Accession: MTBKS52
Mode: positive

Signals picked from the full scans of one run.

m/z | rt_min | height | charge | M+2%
284.098 | 2.04 | 1.0e2 | - | -
778.261 | 2.05 | 7.3e0 | - | -
145.939 | 2.06 | 9.1e0 | - | -
104.109 | 2.06 | 7.1e0 | - | -
102.091 | 2.09 | 8.7e0 | - | -
113.039 | 2.10 | 5.1e0 | - | -
182.084 | 2.11 | 8.1e0 | - | -
123.042 | 2.12 | 1.0e1 | - | -
111.043 | 2.12 | 8.2e0 | - | -
241.158 | 2.13 | 3.6e1 | - | -
478.101 | 2.16 | 2.4e1 | - | -
112.962 | 2.16 | 1.1e1 | - | -
261.146 | 2.17 | 9.0e1 | - | -
130.054 | 2.17 | 1.3e1 | - | -
158.003 | 2.17 | 4.1e0 | - | -
569.143 | 2.18 | 1.8e1 | - | -
115.963 | 2.18 | 8.1e0 | - | -
182.960 | 2.18 | 6.4e0 | - | -
481.104 | 2.19 | 5.8e1 | - | -
113.965 | 2.19 | 4.6e1 | - | -
128.955 | 2.19 | 3.3e1 | - | -
141.958 | 2.20 | 4.6e1 | - | -
130.970 | 2.20 | 4.1e1 | - | -
158.966 | 2.21 | 7.4e1 | - | -
145.925 | 2.21 | 1.1e1 | - | -
322.104 | 2.21 | 1.0e1 | - | -
157.037 | 2.22 | 7.3e0 | - | -
104.103 | 2.22 | 6.1e0 | - | -
182.091 | 2.22 | 6.1e0 | - | -
141.962 | 2.24 | 4.9e1 | - | -
130.966 | 2.24 | 3.0e1 | - | -
381.218 | 2.26 | 9.1e0 | - | -
129.031 | 2.27 | 5.1e0 | - | -
132.102 | 2.28 | 1.4e1 | - | -
114.971 | 2.30 | 1.8e1 | - | -
159.970 | 2.31 | 1.0e1 | - | -
331.187 | 2.32 | 1.8e1 | - | -
215.142 | 2.35 | 3.0e1 | - | -
186.960 | 2.35 | 1.8e1 | - | -
111.989 | 2.36 | 1.3e1 | - | -
112.014 | 2.37 | 6.1e0 | - | -
314.182 | 2.38 | 1.2e1 | - | -
142.959 | 2.38 | 6.1e0 | - | -
101.051 | 2.38 | 4.1e0 | - | -
221.046 | 2.39 | 5.1e0 | - | -
185.974 | 2.39 | 4.9e0 | - | -
128.953 | 2.40 | 5.3e1 | - | -
116.069 | 2.40 | 1.1e1 | - | -
111.979 | 2.41 | 1.2e1 | - | -
267.138 | 2.41 | 9.1e0 | - | -
102.107 | 2.41 | 5.4e0 | - | -
121.082 | 2.43 | 1.8e1 | - | -
155.003 | 2.43 | 1.6e1 | - | -
130.966 | 2.44 | 4.6e1 | - | -
170.071 | 2.44 | 5.1e0 | - | -
156.953 | 2.44 | 5.1e0 | - | -
154.975 | 2.44 | 7.1e0 | - | -
130.065 | 2.45 | 4.1e0 | - | -
149.026 | 2.45 | 4.1e0 | - | -
158.967 | 2.46 | 6.9e1 | - | -
322.074 | 2.46 | 8.1e0 | - | -
362.203 | 2.48 | 7.7e0 | - | -
113.965 | 2.49 | 5.6e1 | - | -
114.071 | 2.51 | 1.4e1 | - | -
117.074 | 2.51 | 3.0e0 | - | -
143.959 | 2.52 | 8.1e0 | - | -
131.050 | 2.53 | 9.7e1 | - | -
149.056 | 2.53 | 5.7e1 | - | -
150.065 | 2.53 | 1.1e1 | - | -
103.055 | 2.54 | 7.8e1 | - | -
107.050 | 2.55 | 3.4e1 | - | -
120.994 | 2.55 | 5.1e0 | - | -
338.120 | 2.55 | 2.6e1 | - | -
112.961 | 2.55 | 8.1e0 | - | -
499.155 | 2.55 | 5.1e0 | - | -
112.015 | 2.56 | 7.1e0 | - | -
130.970 | 2.57 | 4.1e1 | - | -
179.073 | 2.57 | 2.6e1 | - | -
115.962 | 2.60 | 1.0e1 | - | -
182.981 | 2.61 | 1.0e1 | - | -
147.057 | 2.61 | 9.1e0 | - | -
169.048 | 2.63 | 3.7e1 | - | -
157.133 | 2.63 | 2.4e1 | - | -
114.079 | 2.63 | 1.4e1 | - | -
141.959 | 2.65 | 5.0e1 | - | -
137.021 | 2.65 | 2.2e1 | - | -
171.071 | 2.66 | 2.5e1 | - | -
483.201 | 2.66 | 2.4e1 | - | -
186.955 | 2.68 | 2.3e1 | - | -
158.963 | 2.69 | 7.8e1 | - | -
145.960 | 2.69 | 5.1e0 | - | -
404.151 | 2.70 | 5.8e1 | - | -
308.096 | 2.70 | 4.8e1 | - | -
102.086 | 2.70 | 4.1e0 | - | -
522.208 | 2.71 | 7.9e0 | - | -
308.088 | 2.71 | 5.8e1 | - | -
116.074 | 2.71 | 1.3e1 | - | -
116.068 | 2.72 | 9.1e0 | - | -
129.046 | 2.73 | 7.1e0 | - | -
158.966 | 2.74 | 8.3e1 | - | -
130.966 | 2.74 | 5.0e1 | - | -
246.136 | 2.74 | 3.1e1 | - | -
158.083 | 2.77 | 3.0e1 | - | -
259.043 | 2.77 | 5.4e1 | - | -
128.954 | 2.77 | 4.5e1 | - | -
115.966 | 2.78 | 1.4e1 | - | -
298.998 | 2.78 | 4.1e0 | - | -
457.184 | 2.80 | 4.1e0 | - | -
143.954 | 2.82 | 9.1e0 | - | -
434.176 | 2.83 | 3.6e0 | - | -
549.242 | 2.84 | 8.1e0 | - | -
117.943 | 2.85 | 8.6e0 | - | -
110.019 | 2.85 | 6.1e0 | - | -
147.043 | 2.87 | 6.1e0 | - | -
130.062 | 2.87 | 4.1e0 | - | -
186.088 | 2.87 | 3.0e0 | - | -
231.176 | 2.88 | 1.0e2 | - | -
128.950 | 2.88 | 4.4e1 | - | -
423.200 | 2.89 | 5.1e0 | - | -
141.958 | 2.91 | 3.8e1 | - | -
139.029 | 2.91 | 1.4e1 | - | -
116.067 | 2.91 | 1.4e1 | - | -
471.200 | 2.91 | 4.1e0 | - | -
529.224 | 2.92 | 6.1e0 | - | -
335.113 | 2.93 | 5.1e1 | - | -
102.092 | 2.93 | 1.0e1 | - | -
168.069 | 2.94 | 4.3e1 | - | -
128.955 | 2.97 | 4.9e1 | - | -
189.054 | 2.97 | 1.4e1 | - | -
169.985 | 2.98 | 1.0e1 | - | -
114.963 | 2.99 | 1.0e1 | - | -
159.964 | 2.99 | 6.3e0 | - | -
169.974 | 3.00 | 5.1e0 | - | -
130.971 | 3.04 | 4.8e1 | - | -
114.974 | 3.04 | 1.1e1 | - | -
561.282 | 3.04 | 4.1e0 | - | -
102.099 | 3.05 | 9.3e0 | - | -
149.049 | 3.07 | 1.8e1 | - | -
113.965 | 3.09 | 6.2e1 | - | -
114.073 | 3.09 | 1.5e1 | - | -
110.019 | 3.09 | 9.1e0 | - | -
127.039 | 3.10 | 5.1e0 | - | -
141.962 | 3.10 | 4.4e1 | - | -
158.965 | 3.11 | 8.7e1 | - | -
230.160 | 3.11 | 1.6e1 | - | -
111.981 | 3.13 | 1.2e1 | - | -
451.198 | 3.13 | 1.2e1 | - | -
126.963 | 3.13 | 5.0e0 | - | -
130.968 | 3.15 | 4.7e1 | - | -
416.240 | 3.15 | 1.8e1 | - | -
130.064 | 3.17 | 2.1e1 | - | -
146.062 | 3.19 | 1.0e2 | - | -
114.068 | 3.20 | 9.1e0 | - | -
166.085 | 3.22 | 2.2e1 | - | -
100.506 | 3.24 | 9.1e0 | - | -
141.965 | 3.25 | 3.4e1 | - | -
113.963 | 3.26 | 5.2e1 | - | -
112.020 | 3.26 | 1.2e1 | - | -
112.958 | 3.28 | 9.1e0 | - | -
149.017 | 3.28 | 4.1e0 | - | -
338.084 | 3.29 | 5.7e1 | - | -
360.227 | 3.29 | 2.9e1 | - | -
295.122 | 3.30 | 4.0e1 | - | -
158.967 | 3.31 | 7.9e1 | - | -
113.961 | 3.31 | 4.4e1 | - | -
111.017 | 3.31 | 2.2e1 | - | -
611.288 | 3.31 | 4.1e0 | - | -
513.057 | 3.32 | 2.1e1 | - | -
115.958 | 3.32 | 8.1e0 | - | -
773.213 | 3.32 | 6.5e0 | - | -
478.108 | 3.32 | 6.1e0 | - | -
305.158 | 3.33 | 6.2e1 | - | -
300.216 | 3.33 | 1.7e1 | - | -
757.221 | 3.34 | 5.9e1 | - | -
556.249 | 3.34 | 7.1e0 | - | -
158.963 | 3.35 | 8.0e1 | - | -
351.155 | 3.35 | 5.4e0 | - | -
391.298 | 3.35 | 3.0e0 | - | -
141.959 | 3.36 | 3.8e1 | - | -
599.157 | 3.37 | 5.4e1 | - | -
114.073 | 3.37 | 1.0e1 | - | -
116.076 | 3.37 | 6.0e0 | - | -
490.273 | 3.37 | 3.0e0 | - | -
389.235 | 3.38 | 4.6e1 | - | -
158.002 | 3.39 | 6.1e0 | - | -
111.023 | 3.40 | 3.6e1 | - | -
169.983 | 3.41 | 1.2e1 | - | -
111.983 | 3.42 | 2.2e1 | - | -
116.067 | 3.42 | 8.1e0 | - | -
100.509 | 3.42 | 6.1e0 | - | -
147.047 | 3.42 | 7.9e1 | - | -
339.098 | 3.42 | 2.4e1 | - | -
114.970 | 3.42 | 1.6e1 | - | -
303.144 | 3.43 | 1.5e1 | - | -
145.052 | 3.43 | 5.2e0 | - | -
458.282 | 3.43 | 4.1e0 | - | -
186.960 | 3.44 | 2.5e1 | - | -
137.980 | 3.44 | 4.1e0 | - | -
158.966 | 3.47 | 1.1e2 | - | -
113.966 | 3.47 | 5.9e1 | - | -
473.253 | 3.48 | 2.1e1 | - | -
137.053 | 3.48 | 3.9e0 | - | -
580.803 | 3.49 | 3.0e0 | - | -
145.921 | 3.51 | 9.2e0 | - | -
143.963 | 3.52 | 6.1e0 | - | -
130.968 | 3.53 | 5.4e1 | - | -
100.509 | 3.54 | 1.2e1 | - | -
162.020 | 3.54 | 8.1e0 | - | -
149.032 | 3.54 | 6.0e0 | - | -
117.094 | 3.55 | 6.1e1 | - | -
110.018 | 3.56 | 1.6e1 | - | -
114.979 | 3.56 | 1.2e1 | - | -
114.067 | 3.56 | 9.0e0 | - | -
128.950 | 3.57 | 3.3e1 | - | -
112.960 | 3.57 | 9.7e0 | - | -
221.075 | 3.57 | 6.1e0 | - | -
446.252 | 3.57 | 5.1e0 | - | -
141.965 | 3.59 | 4.0e1 | - | -
603.131 | 3.59 | 8.1e1 | - | -
437.180 | 3.59 | 4.6e1 | - | -
634.059 | 3.60 | 5.7e1 | - | -
130.155 | 3.60 | 4.7e1 | - | -
585.816 | 3.60 | 1.8e1 | - | -
693.080 | 3.62 | 8.4e1 | - | -
117.944 | 3.64 | 1.1e1 | - | -
470.217 | 3.64 | 6.1e0 | - | -
587.147 | 3.65 | 7.1e0 | - | -
393.161 | 3.66 | 1.2e1 | - | -
147.047 | 3.69 | 9.0e1 | - | -
111.017 | 3.69 | 2.9e1 | - | -
114.972 | 3.70 | 9.1e0 | - | -
743.213 | 3.70 | 6.3e1 | - | -
616.268 | 3.70 | 5.0e1 | - | -
128.955 | 3.71 | 4.5e1 | - | -
668.343 | 3.72 | 2.3e1 | - | -
111.021 | 3.73 | 4.1e1 | - | -
158.966 | 3.74 | 1.0e2 | - | -
110.027 | 3.77 | 1.2e1 | - | -
608.109 | 3.79 | 8.7e1 | - | -
1183.269 | 3.79 | 5.5e1 | - | -
1795.213 | 3.79 | 4.9e1 | - | -
1193.252 | 3.79 | 2.1e1 | - | -
565.143 | 3.79 | 1.9e1 | - | -
680.067 | 3.80 | 7.2e1 | - | -
604.130 | 3.80 | 4.7e1 | - | -
585.321 | 3.80 | 3.9e1 | - | -
681.081 | 3.81 | 5.4e1 | - | -
605.102 | 3.81 | 1.6e1 | - | -
633.571 | 3.81 | 6.1e0 | - | -
388.243 | 3.84 | 5.3e1 | - | -
634.059 | 3.85 | 9.4e1 | - | -
597.147 | 3.86 | 5.4e1 | - | -
675.092 | 3.86 | 2.2e1 | - | -
636.092 | 3.86 | 2.1e1 | - | -
422.159 | 3.86 | 8.5e1 | - | -
409.183 | 3.86 | 4.3e1 | - | -
114.973 | 3.87 | 8.1e0 | - | -
1130.300 | 3.88 | 6.2e1 | - | -
111.977 | 3.88 | 1.2e1 | - | -
377.136 | 3.89 | 3.5e1 | - | -
263.138 | 3.91 | 1.2e1 | - | -
724.072 | 3.92 | 2.0e1 | - | -
173.132 | 3.92 | 9.1e0 | - | -
115.960 | 3.94 | 1.0e1 | - | -
659.095 | 3.95 | 7.1e0 | - | -
325.139 | 3.97 | 3.9e1 | - | -
141.962 | 3.97 | 4.5e1 | - | -
114.971 | 3.97 | 1.3e1 | - | -
130.969 | 3.98 | 4.6e1 | - | -
417.267 | 3.98 | 1.1e1 | - | -
113.965 | 3.99 | 5.1e1 | - | -
158.965 | 4.00 | 8.9e1 | - | -
110.017 | 4.00 | 1.2e1 | - | -
209.159 | 4.03 | 9.0e1 | - | -
618.060 | 4.05 | 7.6e1 | - | -
1184.218 | 4.05 | 7.3e1 | - | -
603.110 | 4.05 | 3.8e1 | - | -
1152.300 | 4.06 | 5.9e1 | - | -
565.851 | 4.07 | 3.8e1 | - | -
1522.227 | 4.07 | 3.4e1 | - | -
787.221 | 4.08 | 6.3e1 | - | -
729.234 | 4.08 | 1.3e1 | - | -
113.968 | 4.08 | 3.9e1 | - | -
434.024 | 4.09 | 7.8e1 | - | -
431.099 | 4.11 | 6.6e1 | - | -
610.261 | 4.11 | 2.9e1 | - | -
151.043 | 4.12 | 9.8e1 | - | -
401.153 | 4.12 | 1.7e1 | - | -
110.020 | 4.12 | 9.8e0 | - | -
112.021 | 4.12 | 8.7e0 | - | -
128.954 | 4.13 | 3.8e1 | - | -
598.149 | 4.13 | 1.2e1 | - | -
618.060 | 4.15 | 8.8e1 | - | -
659.085 | 4.15 | 1.9e1 | - | -
1693.375 | 4.16 | 9.9e1 | - | -
619.065 | 4.16 | 6.6e1 | - | -
593.144 | 4.16 | 5.2e1 | - | -
568.489 | 4.16 | 3.0e1 | - | -
445.105 | 4.16 | 2.4e1 | - | -
102.092 | 4.16 | 6.1e0 | - | -
665.054 | 4.18 | 2.8e1 | - | -
666.121 | 4.19 | 1.0e1 | - | -
181.050 | 4.19 | 7.9e1 | - | -
159.107 | 4.19 | 7.1e1 | - | -
111.021 | 4.19 | 2.9e1 | - | -
141.962 | 4.21 | 4.0e1 | - | -
577.156 | 4.22 | 4.4e1 | - | -
655.179 | 4.23 | 7.8e1 | - | -
177.059 | 4.23 | 2.3e1 | - | -
115.967 | 4.23 | 1.2e1 | - | -
110.014 | 4.24 | 1.2e1 | - | -
114.070 | 4.24 | 8.6e0 | - | -
113.963 | 4.25 | 4.7e1 | - | -
168.068 | 4.25 | 4.3e1 | - | -
1245.291 | 4.27 | 3.6e1 | - | -
651.092 | 4.28 | 5.6e1 | - | -
141.964 | 4.28 | 3.9e1 | - | -
325.048 | 4.29 | 2.6e1 | - | -
529.034 | 4.30 | 3.6e1 | - | -
563.187 | 4.30 | 1.3e1 | - | -
627.185 | 4.30 | 6.1e0 | - | -
102.088 | 4.30 | 9.1e0 | - | -
660.326 | 4.31 | 1.6e1 | - | -
665.206 | 4.31 | 6.1e0 | - | -
112.022 | 4.32 | 1.2e1 | - | -
186.960 | 4.34 | 3.2e1 | - | -
488.114 | 4.34 | 1.5e1 | - | -
111.983 | 4.35 | 1.6e1 | - | -
130.969 | 4.36 | 5.3e1 | - | -
145.929 | 4.36 | 1.2e1 | - | -
141.961 | 4.36 | 4.1e1 | - | -
617.139 | 4.37 | 1.7e1 | - | -
779.184 | 4.38 | 1.0e2 | - | -
105.035 | 4.38 | 5.3e1 | - | -
155.000 | 4.38 | 1.2e1 | - | -
169.982 | 4.38 | 9.2e0 | - | -
536.212 | 4.39 | 2.1e1 | - | -
841.132 | 4.41 | 6.3e1 | - | -
791.184 | 4.41 | 4.0e1 | - | -
648.176 | 4.42 | 3.7e1 | - | -
177.059 | 4.42 | 1.5e1 | - | -
219.106 | 4.43 | 6.8e1 | - | -
339.060 | 4.46 | 2.8e1 | - | -
737.414 | 4.46 | 5.5e1 | - | -
579.172 | 4.48 | 9.5e1 | - | -
154.994 | 4.48 | 1.5e1 | - | -
117.940 | 4.48 | 1.0e1 | - | -
771.205 | 4.49 | 9.9e1 | - | -
801.224 | 4.50 | 7.3e1 | - | -
128.952 | 4.52 | 6.5e1 | - | -
141.964 | 4.52 | 5.3e1 | - | -
697.066 | 4.52 | 9.1e0 | - | -
565.161 | 4.53 | 9.3e1 | - | -
112.016 | 4.53 | 1.6e1 | - | -
691.103 | 4.54 | 5.1e0 | - | -
423.129 | 4.56 | 3.2e1 | - | -
171.114 | 4.57 | 1.9e1 | - | -
610.163 | 4.57 | 1.6e1 | - | -
111.021 | 4.57 | 4.9e1 | - | -
756.321 | 4.57 | 2.9e1 | - | -
111.980 | 4.60 | 1.9e1 | - | -
163.134 | 4.62 | 4.6e1 | - | -
115.962 | 4.62 | 1.4e1 | - | -
112.018 | 4.62 | 1.4e1 | - | -
100.508 | 4.62 | 8.1e0 | - | -
359.154 | 4.64 | 3.4e1 | - | -
609.176 | 4.66 | 6.2e1 | - | -
148.052 | 4.68 | 6.8e1 | - | -
331.157 | 4.69 | 8.1e1 | - | -
289.991 | 4.69 | 3.6e1 | - | -
465.100 | 4.70 | 2.9e1 | - | -
494.188 | 4.71 | 1.3e1 | - | -
145.931 | 4.72 | 1.0e1 | - | -
287.058 | 4.74 | 8.0e1 | - | -
141.955 | 4.74 | 3.8e1 | - | -
186.961 | 4.75 | 3.0e1 | - | -
112.956 | 4.75 | 1.1e1 | - | -
801.222 | 4.77 | 8.4e1 | - | -
771.207 | 4.77 | 2.4e1 | - | -
577.159 | 4.78 | 1.0e2 | - | -
130.968 | 4.79 | 6.5e1 | - | -
113.967 | 4.79 | 6.9e1 | - | -
177.060 | 4.84 | 8.8e1 | - | -
854.141 | 4.84 | 6.9e1 | - | -
1571.378 | 4.85 | 5.8e1 | - | -
428.072 | 4.85 | 2.4e1 | - | -
1572.362 | 4.85 | 5.1e1 | - | -
833.213 | 4.85 | 3.1e1 | - | -
813.165 | 4.85 | 2.7e1 | - | -
431.207 | 4.85 | 2.2e1 | - | -
1594.295 | 4.86 | 7.8e1 | - | -
177.058 | 4.86 | 6.7e1 | - | -
798.159 | 4.86 | 4.2e1 | - | -
817.233 | 4.86 | 1.2e1 | - | -
111.018 | 4.88 | 3.7e1 | - | -
509.127 | 4.90 | 9.4e1 | 1 | -
463.124 | 4.91 | 6.7e1 | - | -
729.869 | 4.91 | 9.1e0 | - | -
130.968 | 4.92 | 5.8e1 | - | -
128.953 | 4.94 | 5.1e1 | - | -
